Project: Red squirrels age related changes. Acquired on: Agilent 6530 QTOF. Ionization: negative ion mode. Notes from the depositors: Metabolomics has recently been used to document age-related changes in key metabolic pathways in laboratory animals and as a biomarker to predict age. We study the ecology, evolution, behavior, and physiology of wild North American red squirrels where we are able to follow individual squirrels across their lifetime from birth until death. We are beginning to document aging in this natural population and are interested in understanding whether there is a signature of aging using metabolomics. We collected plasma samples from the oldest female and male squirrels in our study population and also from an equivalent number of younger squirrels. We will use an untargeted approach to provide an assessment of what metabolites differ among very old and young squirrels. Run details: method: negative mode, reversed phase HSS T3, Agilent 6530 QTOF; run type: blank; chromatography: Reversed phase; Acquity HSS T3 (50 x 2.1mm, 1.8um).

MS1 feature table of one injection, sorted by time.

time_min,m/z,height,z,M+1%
23.39,587.448,1.5e3,-,-
23.39,662.387,1.4e3,-,-
23.39,660.383,1.4e3,-,-
23.39,681.412,1.3e3,-,-
23.39,601.479,1.3e3,1,48
23.40,163.898,4.8e3,-,-
23.40,707.487,2.7e3,1,51
23.40,565.449,2.4e3,1,47
23.40,674.409,2.3e3,-,-
23.40,714.389,1.9e3,-,-
23.40,525.395,1.8e3,-,-
23.40,465.390,1.3e3,-,-
23.40,620.332,1.2e3,-,-
23.42,868.567,6.9e3,1,48
23.42,763.556,2.1e3,-,-
23.43,878.584,4.0e3,1,48
23.43,936.556,1.4e3,1,56
23.44,297.279,2.2e3,1,29
23.44,335.295,1.8e3,-,-
23.45,411.346,1.3e3,-,-
23.45,762.510,1.2e3,-,-
23.46,255.232,1.6e3,-,-
23.46,132.941,1.5e3,-,-
23.47,910.546,2.6e3,-,-
23.47,479.409,2.2e3,1,32
23.47,583.377,5.7e3,-,-
23.47,705.518,4.6e3,1,37
23.47,585.378,2.0e3,-,-
23.47,929.540,1.3e3,-,-
23.47,695.493,1.2e3,-,-
23.48,529.426,4.4e3,1,41
23.48,102.950,2.0e3,-,-
23.48,656.375,1.3e3,-,-
23.49,605.407,6.9e3,1,45
23.49,174.956,4.7e3,-,-
23.49,561.383,1.9e3,-,-
23.49,620.308,1.7e3,-,-
23.50,673.395,2.4e3,-,-
23.51,894.572,3.9e3,1,61
23.51,860.561,2.9e3,-,-
23.51,858.563,1.6e3,-,-
23.51,665.441,1.5e3,-,-
23.52,904.601,3.6e3,1,61
23.52,972.583,1.4e3,1,62
23.52,362.945,1.7e3,-,-
23.52,764.527,1.5e3,1,58
23.52,743.535,1.4e3,1,56
23.52,433.366,1.4e3,1,35
23.52,716.395,1.3e3,-,-
23.53,597.455,3.2e3,1,44
23.54,627.404,4.4e3,1,43
23.54,637.432,3.4e3,1,49
23.54,136.892,3.2e3,-,-
23.55,593.476,1.6e3,-,-
23.55,748.515,1.3e3,-,-
23.56,591.463,2.3e3,1,39
23.56,704.424,1.4e3,-,-
23.57,706.502,2.1e3,1,50
23.57,716.529,2.0e3,1,53
23.57,449.314,1.3e3,-,-
23.57,505.425,2.9e3,1,35
23.57,610.441,1.3e3,-,-
23.58,433.236,3.8e3,-,-
23.58,731.535,2.9e3,1,53
23.58,761.545,2.4e3,1,52
23.59,836.557,4.3e3,1,54
23.59,555.442,4.0e3,1,40
23.59,914.576,3.8e3,1,59
23.59,982.561,1.8e3,1,48
23.59,904.552,1.6e3,-,-
23.60,437.365,3.5e3,1,29
23.60,489.215,2.8e3,1,28
23.61,497.341,3.0e3,1,31
23.61,327.185,1.8e3,-,-
23.62,248.961,3.6e3,-,-
23.62,479.283,2.5e3,1,34
23.62,768.536,1.7e3,1,78
23.62,595.485,1.4e3,-,-
23.62,854.589,1.3e3,-,-
23.62,381.338,1.3e3,-,-
23.62,636.461,2.0e3,1,46
23.62,483.328,1.5e3,-,-
23.63,667.469,4.3e3,1,41
23.63,860.555,1.7e3,-,-
23.64,677.498,4.1e3,1,37
23.64,894.586,3.3e3,1,43
23.64,678.491,2.0e3,1,27
23.64,938.573,1.5e3,-,-
23.65,871.591,3.1e3,-,-
23.65,607.424,2.5e3,-,-
23.65,552.467,1.6e3,-,-
23.66,777.495,5.1e3,1,51
23.66,849.494,2.8e3,1,46
23.66,805.481,1.9e3,-,-
23.66,732.525,1.9e3,-,-
23.66,917.483,1.8e3,1,60
23.67,855.511,7.0e3,1,46
23.67,484.250,6.0e3,1,37
23.67,742.547,3.1e3,1,47
23.67,440.224,2.3e3,1,35
23.67,379.282,2.2e3,-,-
23.67,459.228,1.8e3,-,-
23.67,498.233,1.3e3,-,-
23.67,923.500,2.7e3,1,49
23.67,845.485,2.7e3,-,-
23.67,659.508,1.5e3,1,39
23.67,913.476,1.4e3,-,-
23.68,870.587,5.7e3,-,-
23.68,796.518,1.3e3,-,-
23.70,148.931,1.5e3,-,-
23.70,348.951,1.4e3,-,-
23.70,772.518,1.2e3,-,-
23.71,255.233,1.8e3,-,-
23.71,160.842,1.3e3,-,-
23.72,138.895,1.5e3,-,-
23.72,872.600,4.2e3,1,50
23.72,722.504,3.6e3,1,42
23.72,531.442,2.4e3,1,43
23.73,337.311,4.9e3,-,-
23.73,704.432,2.4e3,1,61
23.73,702.424,1.9e3,-,-
23.73,510.267,1.9e3,1,47
23.74,578.486,3.8e3,-,-
23.74,762.563,1.3e3,1,73
23.75,949.511,2.7e3,1,49
23.75,943.498,1.8e3,1,61
23.76,881.525,7.3e3,1,47
23.76,803.510,5.4e3,1,50
23.76,730.547,2.6e3,1,53
23.76,831.497,2.3e3,1,59
23.76,657.495,2.0e3,1,47
23.76,893.485,1.4e3,-,-
23.77,875.510,2.6e3,1,61
23.77,685.525,1.7e3,1,43
23.77,740.523,1.5e3,1,50
23.77,782.534,1.5e3,1,60
23.77,842.553,1.2e3,-,-
23.77,701.498,1.7e3,-,-
23.77,691.472,1.3e3,-,-
23.78,860.608,7.5e3,-,-
23.78,351.326,1.3e3,-,-
23.78,790.533,1.3e3,-,-
23.79,974.604,6.2e3,1,54
23.79,620.293,3.4e3,-,-
23.79,964.571,1.7e3,1,56
23.80,818.552,4.3e3,1,56
23.81,684.407,7.6e3,1,55
23.81,621.437,6.0e3,1,41
23.81,698.387,3.0e3,1,52
23.81,765.573,2.7e3,-,-
23.81,653.499,2.3e3,1,53
23.81,766.559,2.1e3,1,43
23.81,659.384,2.0e3,1,50
23.82,579.445,4.6e3,1,37
23.82,611.408,4.2e3,1,43
23.82,643.469,2.6e3,-,-
23.82,596.294,1.5e3,-,-
23.82,750.529,8.6e3,1,45
23.82,748.522,2.9e3,1,56
23.82,789.536,1.5e3,-,-
23.82,647.429,1.4e3,-,-
23.83,760.557,8.2e3,1,45
23.83,721.549,4.5e3,1,46
23.83,871.583,2.6e3,-,-
23.83,714.551,1.8e3,1,54
23.83,132.941,1.4e3,-,-
23.84,595.290,4.8e3,-,-
23.84,138.893,1.6e3,-,-
23.84,711.517,1.4e3,-,-
23.86,863.536,2.1e3,1,54
23.86,859.503,2.1e3,-,-
23.86,937.513,1.9e3,-,-
23.86,860.532,1.4e3,-,-
23.87,869.527,5.0e3,-,-
23.87,763.558,4.7e3,1,49
23.87,791.511,4.0e3,1,43
23.87,822.529,3.7e3,1,62
23.87,931.496,1.4e3,1,49
23.87,439.378,3.2e3,-,-
23.87,607.424,2.7e3,1,38
23.88,363.325,1.9e3,-,-
23.88,597.395,1.8e3,-,-
23.89,771.566,8.2e3,1,53
23.89,839.552,2.5e3,1,54
23.90,132.868,2.7e3,-,-
23.90,153.868,1.5e3,-,-
23.91,163.899,5.0e3,-,-
23.91,669.485,4.5e3,1,48
23.91,679.516,3.1e3,1,47
23.91,857.518,1.3e3,1,68
23.92,119.908,4.5e3,1,13
23.92,866.516,3.2e3,1,48
23.92,134.864,3.1e3,-,-
23.92,788.503,2.6e3,1,54
23.92,327.184,2.1e3,-,-
23.92,242.943,1.9e3,-,-
23.92,164.925,1.7e3,-,-
23.92,934.504,1.6e3,1,44
23.92,348.951,2.0e3,-,-
23.92,160.842,1.7e3,-,-
23.92,529.426,1.4e3,-,-
23.93,362.946,3.6e3,1,35
23.94,165.896,1.8e3,-,-
23.94,171.947,1.3e3,-,-
23.95,544.451,8.3e3,1,38
23.95,764.503,6.7e3,1,47
23.95,554.478,5.6e3,-,-
23.95,910.505,3.2e3,1,59
23.95,555.466,2.8e3,-,-
23.96,842.518,8.4e3,1,47
23.96,832.497,2.9e3,-,-
23.96,978.492,1.5e3,1,69
23.96,834.502,1.5e3,1,48
23.96,487.307,1.4e3,-,-
23.96,844.537,1.3e3,-,-
23.96,802.531,1.3e3,-,-
23.96,900.485,1.3e3,1,63
23.97,812.549,3.9e3,1,52
23.97,138.895,1.8e3,-,-
23.97,830.513,3.2e3,1,67
23.97,162.839,1.9e3,-,-
23.97,159.946,1.4e3,-,-
23.98,848.545,5.4e3,1,47
23.98,207.923,2.3e3,-,-
23.98,102.947,1.9e3,-,-
23.98,827.553,1.7e3,1,52
23.98,164.923,1.6e3,-,-
23.98,352.916,1.6e3,-,-
23.98,916.534,1.5e3,1,58
23.98,182.900,1.2e3,-,-
23.99,759.567,5.5e3,1,49
23.99,481.332,2.6e3,-,-
23.99,393.171,1.5e3,1,27
24.01,428.186,1.6e3,-,-
24.02,231.931,3.6e3,-,-
24.02,203.972,2.2e3,-,-
24.02,555.443,1.7e3,-,-
24.02,817.536,1.3e3,-,-
24.02,559.473,5.2e3,-,-
24.02,892.532,4.4e3,1,55
24.02,814.519,3.1e3,-,-
24.02,686.423,2.0e3,1,51
24.02,960.519,1.8e3,1,50
24.02,180.972,1.8e3,-,-
24.03,882.510,1.4e3,-,-
24.04,173.925,5.0e3,-,-
24.04,129.936,3.8e3,-,-
24.04,858.511,1.9e3,1,66
24.04,873.511,1.5e3,-,-
24.04,898.560,1.3e3,1,89
24.05,868.533,6.1e3,1,50
24.05,790.519,5.5e3,1,46
24.05,936.521,2.5e3,1,51
24.05,951.524,1.8e3,-,-
24.06,883.538,5.2e3,1,53
24.06,805.527,4.3e3,1,49
24.06,873.520,1.9e3,-,-
24.06,945.513,1.5e3,1,51
24.06,863.558,1.4e3,1,45
24.07,570.466,3.4e3,1,52
24.07,877.526,2.5e3,1,47
24.07,820.560,1.4e3,1,69
24.07,773.538,1.4e3,-,-
24.07,833.518,3.8e3,1,54
24.07,703.516,1.6e3,1,68
24.07,836.544,1.3e3,-,-
24.08,687.544,2.8e3,1,47
24.10,770.575,1.9e3,-,-
24.11,661.396,3.2e3,1,39
24.12,786.511,1.8e3,1,79
24.12,386.236,1.4e3,-,-
24.12,817.555,3.3e3,-,-
24.12,874.558,3.1e3,1,57
24.12,736.494,2.9e3,-,-
24.13,892.532,5.1e3,1,58
24.13,814.522,5.0e3,-,-
24.13,507.274,1.6e3,1,42
24.14,960.517,1.5e3,1,50
24.14,712.493,1.4e3,1,42
24.15,812.546,6.3e3,1,49
24.15,802.548,4.8e3,-,-
24.15,868.533,4.8e3,1,49
24.15,353.343,3.3e3,-,-
24.15,600.521,2.7e3,1,43
24.15,792.525,2.0e3,1,42
24.15,858.517,1.4e3,-,-
24.16,791.533,2.1e3,-,-
24.16,936.516,1.7e3,1,56
24.16,526.297,1.6e3,-,-
24.17,918.548,7.2e3,1,49
24.17,840.533,5.7e3,1,52
24.17,741.522,1.5e3,-,-
24.17,598.505,2.0e3,1,46
24.17,908.521,1.7e3,-,-
24.18,790.529,4.9e3,-,-
24.18,856.535,2.7e3,1,75
24.18,778.519,2.5e3,1,53
24.18,986.533,2.0e3,1,53
24.19,788.975,8.9e3,1,21
24.19,762.510,3.5e3,-,-
24.19,231.932,3.2e3,-,-
24.20,491.359,7.8e3,1,41
24.20,568.494,6.3e3,1,39
24.20,339.326,5.1e3,1,29
24.20,558.465,3.1e3,-,-
24.20,134.869,2.3e3,-,-
24.20,512.280,2.3e3,1,44
24.20,407.314,2.1e3,1,24
24.20,560.474,2.0e3,1,34
24.20,468.255,1.5e3,-,-
24.21,962.535,3.3e3,1,63
24.22,884.522,3.1e3,-,-
24.22,956.516,1.5e3,1,58
24.22,685.527,1.4e3,1,53
24.24,903.537,1.2e3,1,65
24.25,909.554,2.7e3,1,60
24.25,831.542,2.4e3,1,60
24.25,899.528,1.3e3,-,-
24.25,242.942,1.3e3,-,-
24.25,977.536,1.3e3,1,68
24.26,134.865,2.6e3,-,-
24.26,132.868,2.2e3,-,-
24.27,144.923,6.6e3,1,18
24.27,362.946,4.1e3,-,-
24.27,119.908,2.4e3,-,-
24.27,203.972,2.1e3,-,-
24.27,165.895,1.8e3,-,-
24.27,136.897,1.4e3,-,-
24.27,163.898,3.2e3,-,-
24.27,538.296,3.1e3,1,45
24.27,134.891,1.8e3,-,-
24.27,159.947,1.6e3,-,-
24.28,365.343,6.3e3,1,30
24.28,838.559,2.0e3,1,72
24.28,348.950,1.7e3,1,37
24.28,102.952,1.5e3,-,-
24.28,207.924,1.3e3,-,-
24.29,912.520,4.1e3,1,51
24.29,834.513,3.7e3,1,48
24.29,487.306,1.3e3,1,29
24.30,817.562,4.8e3,-,-
24.30,698.911,1.6e3,-,-
24.30,376.927,1.2e3,-,-
24.31,739.548,4.4e3,1,55
24.31,814.561,3.0e3,1,60
24.32,173.958,4.9e3,-,-
24.32,986.535,3.2e3,1,59
24.32,171.947,1.4e3,-,-
24.33,908.521,2.6e3,1,66
24.35,980.515,1.9e3,1,53
24.35,808.549,1.4e3,1,57
24.36,830.508,2.7e3,1,48
24.37,751.562,1.8e3,-,-
24.37,799.596,1.5e3,-,-
24.38,962.534,2.1e3,1,56
24.38,884.525,1.6e3,-,-
24.38,956.517,1.4e3,1,60
24.39,770.518,2.0e3,1,73
24.40,912.506,1.5e3,1,74
24.40,820.541,1.4e3,-,-
24.42,696.497,1.9e3,1,50
24.42,708.498,2.0e3,1,38
24.42,661.393,1.9e3,1,43
24.42,939.727,1.3e3,1,58
24.43,557.458,4.6e3,1,40
24.43,659.385,1.6e3,1,45
24.44,561.488,2.8e3,1,42
24.44,663.407,1.7e3,-,-
24.47,796.536,1.5e3,-,-
24.47,773.570,2.2e3,-,-
24.48,722.513,8.0e3,1,52
24.48,772.590,3.5e3,-,-
24.48,782.503,1.5e3,1,46
24.49,863.552,1.3e3,-,-
24.49,722.662,1.3e3,-,-
24.50,876.578,4.0e3,1,57
24.51,860.524,2.0e3,-,-
24.51,932.521,1.3e3,1,53
24.52,894.549,1.4e3,-,-
24.52,938.532,2.2e3,1,71
24.53,147.926,1.4e3,-,-
24.54,988.551,1.7e3,1,74
24.55,173.926,7.0e3,-,-
24.55,910.538,1.5e3,1,56
24.56,231.931,2.4e3,-,-
24.56,362.946,1.9e3,-,-
24.56,832.520,1.6e3,-,-
24.56,163.898,1.6e3,-,-
24.57,790.558,7.2e3,1,45
24.57,129.936,6.1e3,-,-
24.57,203.972,2.1e3,-,-
24.58,173.958,4.3e3,-,-
24.58,180.973,1.2e3,-,-
24.59,159.947,1.4e3,-,-
24.60,835.564,1.6e3,-,-
24.61,964.551,2.8e3,1,55
24.62,171.946,1.7e3,-,-
24.62,558.303,1.5e3,-,-
24.62,958.534,1.5e3,-,-
24.66,134.866,2.5e3,-,-
